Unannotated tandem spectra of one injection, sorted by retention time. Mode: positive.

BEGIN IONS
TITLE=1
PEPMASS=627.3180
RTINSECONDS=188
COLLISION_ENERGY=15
119.050 437
138.072 505
152.077 310
170.055 350
195.111 329
206.091 386
225.081 340
231.153 612
239.283 359
245.157 408
252.166 359
287.099 330
310.110 456
313.196 427
313.219 427
318.117 350
345.181 379
347.157 466
352.194 388
370.139 388
412.675 534
426.319 437
432.230 340
434.142 359
449.806 340
499.294 543
502.162 340
510.227 379
516.309 505
518.302 582
555.662 505
555.997 417
569.312 650
601.272 398
607.380 456
627.318 999
END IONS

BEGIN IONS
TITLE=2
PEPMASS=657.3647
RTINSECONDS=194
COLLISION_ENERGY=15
657.365 999
END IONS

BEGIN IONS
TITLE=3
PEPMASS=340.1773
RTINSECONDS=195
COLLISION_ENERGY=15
112.109 156
117.032 124
123.076 132
134.104 128
142.019 128
157.068 148
165.054 132
165.074 187
174.000 148
183.010 140
190.077 208
195.066 128
196.073 172
204.983 236
206.129 196
207.067 132
209.043 168
216.030 131
217.088 132
221.012 346
223.042 172
224.093 160
231.096 220
237.977 124
238.119 176
244.014 220
244.971 132
259.095 116
259.133 200
262.067 116
268.096 268
274.086 116
276.159 116
296.090 144
297.136 144
340.178 999
END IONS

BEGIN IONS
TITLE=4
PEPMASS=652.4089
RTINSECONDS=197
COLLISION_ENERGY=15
127.062 555
129.102 913
157.059 444
157.098 419
172.079 777
192.994 469
207.073 481
245.118 592
251.108 493
266.164 456
283.108 469
301.978 419
308.122 542
343.994 469
347.096 456
350.037 542
366.970 518
391.132 617
424.378 444
439.917 456
467.162 542
511.151 481
526.697 432
538.256 542
542.122 432
554.243 506
556.252 604
573.830 444
575.118 469
603.293 592
630.939 999
632.271 592
633.981 493
635.389 752
648.286 715
648.966 567
END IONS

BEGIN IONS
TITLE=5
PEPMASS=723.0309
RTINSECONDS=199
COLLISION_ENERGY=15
167.080 550
185.165 942
201.123 593
213.158 383
240.097 516
267.112 338
288.063 311
303.126 301
328.089 311
342.150 378
368.163 325
406.174 358
430.176 541
454.232 402
573.281 358
589.076 641
626.922 316
629.834 306
634.587 330
636.275 403
637.547 483
640.635 296
646.641 348
677.996 526
684.675 311
685.009 296
689.329 411
711.018 316
717.353 397
717.370 999
717.684 295
717.696 355
717.924 373
718.033 416
719.802 311
723.030 821
END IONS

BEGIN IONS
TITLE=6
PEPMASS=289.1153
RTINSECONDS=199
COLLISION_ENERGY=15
113.063 228
115.000 214
115.055 828
117.057 228
123.945 257
125.025 457
130.064 243
140.914 200
148.990 235
155.017 200
167.052 250
173.095 335
173.995 243
180.040 214
181.943 228
182.060 227
201.102 378
202.082 442
203.086 293
207.032 228
208.103 200
210.049 302
210.166 214
213.059 221
222.072 207
229.146 214
233.024 284
234.001 257
243.146 207
244.099 243
245.106 228
248.103 228
252.115 214
267.022 235
272.184 266
289.119 999
END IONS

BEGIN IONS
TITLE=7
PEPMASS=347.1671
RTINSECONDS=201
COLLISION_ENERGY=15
117.033 104
126.047 106
145.029 84
153.056 158
165.000 102
177.054 140
194.057 72
194.062 193
196.052 64
209.047 999
210.049 164
221.046 91
226.971 64
244.012 74
244.020 230
245.017 116
246.013 193
247.013 69
260.033 390
261.043 524
262.025 80
262.031 242
262.048 246
263.035 348
264.046 114
273.044 178
275.039 125
285.036 146
287.039 351
287.058 451
288.061 116
288.130 74
289.047 78
299.059 86
330.091 93
347.165 220
END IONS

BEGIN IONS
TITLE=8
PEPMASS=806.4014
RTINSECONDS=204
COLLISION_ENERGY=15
126.056 397
136.076 380
137.099 928
159.093 515
183.151 414
285.175 422
330.097 749
330.106 652
331.105 701
332.099 355
333.091 353
333.100 499
352.082 430
354.079 608
372.232 414
405.254 430
410.055 999
434.034 456
473.271 490
489.189 388
536.207 481
558.088 363
568.656 548
614.848 380
627.258 363
654.298 397
686.241 456
690.872 785
693.897 405
725.766 532
752.924 456
766.070 625
770.389 363
784.580 759
790.454 422
804.540 473
END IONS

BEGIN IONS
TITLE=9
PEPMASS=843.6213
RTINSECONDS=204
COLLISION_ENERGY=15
129.103 120
136.126 92
167.046 120
254.165 150
261.039 146
265.040 91
273.130 118
287.061 92
330.100 780
331.102 95
352.083 999
353.085 237
354.081 661
354.093 83
355.084 248
367.178 84
410.057 95
412.054 84
432.034 219
432.047 121
433.045 208
434.031 753
435.043 90
472.249 533
568.354 129
635.301 92
635.319 277
637.308 92
646.095 200
791.659 81
799.988 113
815.847 116
820.867 103
833.711 109
841.384 95
843.621 614
END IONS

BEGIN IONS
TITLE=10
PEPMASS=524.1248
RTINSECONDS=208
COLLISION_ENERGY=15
136.077 31
209.047 82
245.019 35
246.013 110
261.042 248
262.033 129
262.046 230
263.040 999
264.043 163
275.040 51
287.039 63
289.055 127
330.082 66
331.103 34
332.098 125
348.092 58
524.124 312
END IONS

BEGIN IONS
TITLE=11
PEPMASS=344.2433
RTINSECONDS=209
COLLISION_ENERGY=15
101.025 147
107.967 189
117.068 355
159.996 232
161.096 175
166.054 156
170.060 350
174.092 180
185.032 355
185.129 156
187.111 175
193.113 246
198.019 255
204.993 174
205.068 213
207.070 227
208.042 165
209.047 999
221.080 151
223.063 156
225.009 227
231.033 222
233.054 260
244.015 165
246.049 293
250.057 161
260.033 199
261.040 221
265.074 199
267.040 165
287.059 723
289.051 257
289.058 158
315.113 156
321.978 175
325.065 151
END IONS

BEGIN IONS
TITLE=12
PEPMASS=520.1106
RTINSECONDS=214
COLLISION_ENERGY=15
209.047 51
238.074 48
244.015 63
261.042 91
273.042 439
274.045 86
275.039 123
287.058 105
289.055 40
301.037 999
302.039 189
303.034 324
304.035 39
316.084 70
318.082 39
344.079 850
345.082 135
346.077 253
346.097 79
347.080 32
477.068 93
479.065 33
520.110 430
END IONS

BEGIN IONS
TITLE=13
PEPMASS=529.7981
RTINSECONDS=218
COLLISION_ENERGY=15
109.993 349
129.103 778
136.075 369
173.021 329
192.113 409
212.041 369
221.086 468
228.104 319
241.065 999
247.119 399
270.049 389
285.050 413
285.060 857
285.168 319
286.058 329
287.136 389
291.070 359
296.986 309
313.030 359
313.049 309
314.041 349
319.102 389
328.100 319
332.024 309
335.155 309
337.024 349
344.008 389
355.142 539
376.419 339
388.092 429
389.124 399
404.111 429
409.707 349
418.072 329
437.689 439
492.318 309
END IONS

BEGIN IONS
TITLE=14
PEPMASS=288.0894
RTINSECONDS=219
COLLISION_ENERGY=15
164.050 114
193.052 604
194.056 82
196.040 37
200.025 38
228.021 80
245.048 64
271.063 999
272.066 166
273.060 380
274.064 51
288.087 125
END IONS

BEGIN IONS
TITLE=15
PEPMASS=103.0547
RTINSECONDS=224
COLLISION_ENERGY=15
102.047 552
103.057 999
END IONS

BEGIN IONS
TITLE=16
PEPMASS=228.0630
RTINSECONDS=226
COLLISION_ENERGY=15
104.062 347
107.058 530
114.128 489
117.070 428
119.084 836
120.083 550
124.087 693
125.030 360
129.069 999
130.909 441
130.983 347
135.056 489
145.992 673
147.118 510
150.029 387
152.063 469
153.072 550
154.075 326
156.052 326
163.047 530
164.960 387
166.067 408
167.998 754
174.087 591
182.099 550
186.093 530
188.073 449
188.861 449
194.056 367
200.118 408
201.050 530
201.065 326
201.950 530
213.995 469
215.074 571
215.866 591
END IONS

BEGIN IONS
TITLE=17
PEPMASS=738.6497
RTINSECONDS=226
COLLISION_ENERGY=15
129.063 158
187.105 246
218.133 196
224.145 162
240.134 279
328.212 183
387.171 179
439.245 175
439.742 320
444.244 154
455.036 158
607.002 287
610.317 150
635.338 281
635.831 233
644.223 191
652.544 166
652.931 191
663.122 196
664.102 999
664.355 229
664.998 279
672.822 308
683.386 187
685.886 171
690.436 187
692.124 308
692.365 495
692.390 716
693.144 237
707.869 212
718.392 258
718.977 221
722.216 196
732.984 221
735.717 225
END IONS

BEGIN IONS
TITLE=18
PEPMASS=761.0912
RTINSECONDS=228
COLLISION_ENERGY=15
120.080 264
131.081 139
155.082 153
179.973 209
226.117 203
236.755 134
341.151 311
369.179 163
405.111 126
512.592 131
516.811 179
592.947 155
604.488 179
605.269 217
617.471 158
628.287 244
677.661 128
700.064 319
708.863 137
720.322 578
721.825 166
732.490 155
733.379 166
733.570 131
737.985 257
747.323 155
747.557 163
747.659 158
753.857 131
753.990 195
754.108 181
756.834 217
757.076 187
757.838 128
758.587 284
761.097 999
END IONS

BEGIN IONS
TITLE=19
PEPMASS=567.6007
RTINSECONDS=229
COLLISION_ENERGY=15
115.088 567
159.093 999
166.090 419
169.095 418
178.134 432
201.122 526
236.967 500
244.132 635
244.144 351
278.952 391
287.059 500
310.197 742
312.165 419
327.385 554
328.197 648
329.018 526
349.411 419
366.184 419
371.146 391
383.208 770
391.267 446
394.134 378
394.262 432
408.047 432
414.128 972
417.143 432
421.382 513
429.175 554
436.768 567
439.133 391
439.707 729
442.377 702
473.022 432
499.246 459
512.536 607
538.110 526
END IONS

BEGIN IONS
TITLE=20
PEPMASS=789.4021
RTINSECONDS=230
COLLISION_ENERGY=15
129.104 524
173.124 185
173.129 398
213.088 769
223.106 240
231.171 286
240.135 305
251.103 262
258.148 246
270.107 391
287.134 486
370.172 206
371.225 154
380.147 247
380.157 151
381.153 178
398.167 989
399.172 231
452.216 155
469.233 153
497.237 182
611.301 207
622.327 243
628.328 999
629.328 177
634.957 169
658.846 205
674.295 210
674.316 240
723.853 539
724.351 717
724.381 169
724.861 279
729.894 169
732.350 203
789.396 644
END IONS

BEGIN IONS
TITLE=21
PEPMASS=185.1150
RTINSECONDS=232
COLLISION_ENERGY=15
102.923 284
103.021 672
113.973 999
116.048 400
116.063 345
117.068 358
127.052 581
130.060 618
131.049 400
141.069 527
143.085 272
153.970 291
160.992 363
171.084 454
END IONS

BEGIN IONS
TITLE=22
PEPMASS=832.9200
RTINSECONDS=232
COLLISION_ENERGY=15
129.102 175
153.102 213
195.115 205
213.087 290
223.106 178
240.135 302
287.136 292
398.167 357
410.728 235
434.214 167
463.211 205
469.244 192
481.243 181
497.236 338
563.066 259
572.268 165
596.777 162
621.322 239
628.326 968
629.333 502
662.315 162
689.336 170
711.341 273
717.840 267
718.844 170
741.411 402
753.885 186
760.370 165
767.376 999
767.877 748
768.377 470
768.873 175
824.403 171
824.906 178
828.245 208
832.920 638
END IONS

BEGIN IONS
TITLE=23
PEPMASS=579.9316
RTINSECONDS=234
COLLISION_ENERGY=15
129.102 711
149.094 537
155.125 305
167.082 324
173.130 287
219.042 351
233.047 287
241.103 333
245.117 379
250.048 370
261.105 333
285.131 314
293.078 398
319.177 342
329.028 278
338.153 342
339.109 305
348.133 296
406.227 278
407.168 278
424.522 351
425.017 407
456.728 564
462.283 324
466.369 351
499.698 490
503.683 462
511.202 324
519.016 296
522.001 296
525.715 296
541.150 351
541.650 361
544.981 999
549.480 278
563.247 333
END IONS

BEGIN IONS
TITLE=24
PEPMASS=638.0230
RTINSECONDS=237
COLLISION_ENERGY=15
115.087 514
141.101 519
142.105 328
145.062 509
159.113 397
175.122 385
183.152 328
187.072 450
198.124 264
201.122 304
214.083 999
238.166 279
259.139 431
268.127 460
285.153 867
313.152 318
314.159 470
327.173 411
338.151 291
365.749 264
393.687 264
403.083 289
448.748 279
454.906 490
480.425 309
486.305 401
492.274 294
524.782 382
543.322 504
569.849 300
569.865 281
584.350 279
589.611 328
609.325 460
613.374 377
613.873 935
END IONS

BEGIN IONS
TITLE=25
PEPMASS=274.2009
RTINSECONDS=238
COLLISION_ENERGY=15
126.046 77
152.051 43
153.057 175
170.060 70
179.014 55
180.044 55
181.052 91
198.056 79
204.022 114
209.047 999
210.050 127
216.021 60
226.049 86
244.016 210
246.015 35
END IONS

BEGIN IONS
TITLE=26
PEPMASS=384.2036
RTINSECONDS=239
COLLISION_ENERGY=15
119.018 416
120.042 412
121.994 541
131.071 444
133.983 347
144.080 333
150.095 624
165.125 347
171.024 402
180.039 444
187.010 361
189.065 333
190.877 389
195.018 527
206.991 529
207.843 361
209.064 361
212.076 389
212.118 347
222.069 444
262.081 458
263.066 999
264.075 444
272.125 361
281.079 444
292.138 569
293.054 805
304.117 402
315.929 361
323.040 513
341.195 333
342.852 583
347.087 566
355.982 474
355.990 551
367.963 846
END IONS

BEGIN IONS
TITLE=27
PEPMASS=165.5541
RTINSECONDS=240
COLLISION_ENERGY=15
102.048 56
103.040 35
125.039 109
126.047 601
127.042 197
127.051 75
140.048 35
151.041 74
152.050 326
153.058 999
154.060 172
162.014 56
164.050 79
END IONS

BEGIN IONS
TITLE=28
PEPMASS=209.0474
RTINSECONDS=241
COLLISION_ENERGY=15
100.031 26
102.047 23
125.040 54
126.047 473
127.043 221
127.052 29
128.046 24
152.049 184
153.058 689
154.061 116
170.061 23
180.044 197
181.052 236
182.036 23
182.055 27
209.047 999
END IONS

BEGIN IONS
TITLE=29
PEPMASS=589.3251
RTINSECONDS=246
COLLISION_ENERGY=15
110.070 307
120.085 538
170.048 340
170.091 450
172.075 328
176.955 384
177.021 318
185.937 329
196.032 483
221.086 724
226.179 428
229.062 384
233.924 340
241.763 527
250.010 406
257.098 329
259.948 351
278.110 318
298.150 384
345.699 790
357.214 406
383.109 472
383.229 318
405.809 351
415.206 472
447.286 318
466.047 395
489.703 670
510.206 384
531.040 417
532.648 571
537.619 702
544.337 472
577.606 823
587.543 999
589.327 362
END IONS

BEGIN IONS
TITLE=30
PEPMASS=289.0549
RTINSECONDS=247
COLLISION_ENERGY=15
107.086 248
112.991 157
122.072 221
137.028 173
137.096 243
143.038 238
149.108 254
151.047 999
152.031 248
154.062 140
165.055 140
169.061 146
170.060 162
171.080 151
176.989 237
183.029 216
184.086 146
185.026 356
188.030 232
192.925 330
193.054 330
207.069 405
209.050 654
211.860 211
215.066 184
231.092 140
235.113 146
239.106 184
252.053 146
257.081 162
261.197 167
270.788 162
273.063 221
275.129 200
281.199 205
289.053 605
END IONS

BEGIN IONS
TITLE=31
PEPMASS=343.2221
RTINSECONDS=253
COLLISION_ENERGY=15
144.102 43
153.058 105
180.044 35
181.053 76
188.027 47
208.039 36
209.047 999
210.050 185
216.022 93
231.031 74
238.074 200
244.016 379
245.021 84
245.046 65
246.013 161
261.038 66
261.045 160
273.043 604
274.046 140
275.039 220
287.052 35
287.061 175
288.061 61
289.056 64
301.037 639
302.041 111
303.035 175
316.084 35
343.223 314
END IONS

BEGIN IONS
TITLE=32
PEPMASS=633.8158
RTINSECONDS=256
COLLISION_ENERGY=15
128.966 290
137.977 182
155.988 238
184.988 143
197.131 147
221.075 796
231.111 160
236.143 195
237.048 272
246.007 173
275.307 151
283.094 151
293.144 156
311.087 177
333.149 173
337.147 164
344.090 190
350.007 203
351.146 325
360.002 164
365.067 169
373.025 199
380.125 173
389.122 221
391.168 147
443.103 260
469.154 247
525.223 195
531.248 182
569.265 199
578.285 173
579.265 264
587.288 260
595.755 225
611.056 196
633.817 999
END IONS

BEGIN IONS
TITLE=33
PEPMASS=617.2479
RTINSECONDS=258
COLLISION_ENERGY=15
159.094 33
221.076 999
222.081 117
419.161 118
576.095 34
617.248 222
END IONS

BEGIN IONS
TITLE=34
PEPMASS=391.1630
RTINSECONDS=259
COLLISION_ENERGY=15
113.138 485
124.016 514
131.043 543
159.119 529
159.976 558
161.005 632
161.995 823
173.200 529
176.983 573
181.109 514
182.028 397
182.073 558
188.917 470
189.081 353
191.108 999
196.137 632
197.077 485
198.004 455
215.058 353
215.101 573
219.132 353
221.041 485
247.102 500
247.135 455
253.165 573
261.112 558
271.890 514
272.090 441
285.119 676
317.061 455
334.072 514
342.149 470
348.239 500
351.098 397
353.031 426
363.730 529
END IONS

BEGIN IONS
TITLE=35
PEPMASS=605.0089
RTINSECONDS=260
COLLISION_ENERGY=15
129.103 927
186.121 141
187.143 272
197.168 99
209.091 140
226.118 442
226.130 161
279.336 146
297.167 102
314.194 198
321.095 99
380.259 108
386.175 286
398.280 114
498.281 99
499.321 125
504.231 99
515.218 126
516.225 153
516.615 111
528.298 159
539.766 103
540.769 103
542.249 115
542.784 115
547.773 108
547.784 106
548.275 206
554.655 146
556.790 308
569.991 134
575.325 124
599.331 132
599.343 143
599.668 168
605.011 999
END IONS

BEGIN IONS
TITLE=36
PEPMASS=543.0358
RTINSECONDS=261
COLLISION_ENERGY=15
146.060 46
178.032 67
191.953 54
193.952 47
193.991 37
239.954 35
246.993 436
248.000 911
248.992 180
249.006 68
249.999 416
251.001 30
266.010 31
293.988 999
294.991 133
295.986 526
296.990 62
309.979 33
310.991 96
312.984 39
327.975 88
328.976 37
329.974 55
355.970 797
356.975 275
357.968 533
358.973 127
END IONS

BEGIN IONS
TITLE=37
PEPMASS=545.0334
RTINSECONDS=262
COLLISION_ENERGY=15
146.062 30
178.032 74
193.952 90
242.960 35
246.992 101
247.997 178
248.003 173
248.989 200
248.999 65
249.005 83
249.998 600
251.002 91
293.988 252
294.991 104
295.986 999
296.986 160
297.983 54
312.989 81
329.975 66
355.969 106
356.974 161
357.967 736
358.973 270
359.962 69
545.037 41
END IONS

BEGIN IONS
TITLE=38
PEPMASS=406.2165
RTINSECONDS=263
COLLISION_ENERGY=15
110.060 32
123.057 30
133.102 60
147.116 29
163.079 27
174.036 25
177.129 27
185.134 37
190.094 25
195.029 27
209.043 25
227.068 45
229.079 39
231.132 30
231.139 81
232.131 25
233.154 29
234.065 26
234.100 25
243.112 39
260.047 54
269.093 32
278.097 27
287.055 146
289.140 30
295.128 27
297.087 26
306.015 27
307.135 34
308.112 37
316.060 29
331.175 26
350.981 28
365.016 34
369.151 61
406.216 999
END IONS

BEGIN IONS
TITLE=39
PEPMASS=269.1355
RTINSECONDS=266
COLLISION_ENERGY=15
105.070 197
117.071 289
122.976 436
125.022 148
130.049 141
135.040 211
143.085 387
147.116 197
152.063 138
156.889 162
160.882 155
164.049 274
171.046 289
173.054 197
175.042 253
178.040 190
183.070 176
184.992 289
186.935 190
205.043 204
205.083 183
206.057 169
206.087 141
209.068 141
210.093 232
218.057 162
222.089 387
223.101 190
233.856 155
234.095 204
251.121 239
253.099 197
254.109 183
256.167 204
258.053 162
269.134 999
END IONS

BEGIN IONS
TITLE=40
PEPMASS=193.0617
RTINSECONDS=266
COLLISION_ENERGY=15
105.069 517
108.053 717
108.997 629
109.043 500
112.990 999
113.964 695
115.053 326
119.086 760
120.994 326
124.992 780
135.044 630
135.065 630
136.076 413
138.070 739
138.965 478
141.071 847
144.088 673
146.062 565
147.081 326
153.019 586
161.095 803
165.067 369
166.075 847
175.089 326
182.003 391
END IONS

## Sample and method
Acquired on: Waters SYNAPT G2-S
